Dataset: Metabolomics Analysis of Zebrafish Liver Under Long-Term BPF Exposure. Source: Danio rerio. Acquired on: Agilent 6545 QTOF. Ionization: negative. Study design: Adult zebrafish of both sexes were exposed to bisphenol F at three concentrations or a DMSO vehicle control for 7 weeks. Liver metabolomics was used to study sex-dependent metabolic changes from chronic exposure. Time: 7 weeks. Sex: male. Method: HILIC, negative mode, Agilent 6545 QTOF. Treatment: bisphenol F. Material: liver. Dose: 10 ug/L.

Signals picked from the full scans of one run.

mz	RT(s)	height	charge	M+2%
747.5	55	7.3e2	-	-
773.5	55	6.0e2	-	-
353.2	55	4.7e2	-	-
297.2	56	5.9e3	1	-
309.3	56	1.6e3	-	-
719.5	56	1.2e3	-	-
315.1	56	1.2e3	-	-
535.3	56	8.0e2	-	-
362.2	56	5.6e2	-	-
279.2	56	3.1e2	-	-
255.2	57	2.8e5	1	1
283.3	57	1.5e5	1	1
327.2	57	7.3e4	1	6
834.5	57	2.2e4	1	16
605.4	57	3.4e3	1	-
305.2	57	1.8e3	-	-
911.6	57	1.4e3	-	-
229.1	57	1.2e3	-	-
311.3	57	9.7e2	-	-
253.2	57	9.2e2	-	-
277.2	57	8.8e2	-	-
862.6	57	7.7e2	1	-
349.3	57	7.5e2	-	-
337.3	57	6.0e2	-	-
281.3	58	3.4e4	1	-
885.6	58	3.0e4	1	8
883.5	58	2.6e4	1	-
279.2	58	2.2e4	1	-
806.5	58	1.0e4	1	20
301.2	58	8.8e3	1	-
881.5	58	5.1e3	1	-
303.2	58	3.7e3	1	12
857.5	58	2.7e3	1	18
909.6	58	1.9e3	1	-
855.5	58	1.5e3	1	-
907.5	58	1.3e3	1	-
832.5	58	1.0e3	1	-
820.5	58	7.9e2	-	-
860.5	58	7.7e2	1	-
307.3	58	5.5e2	-	-
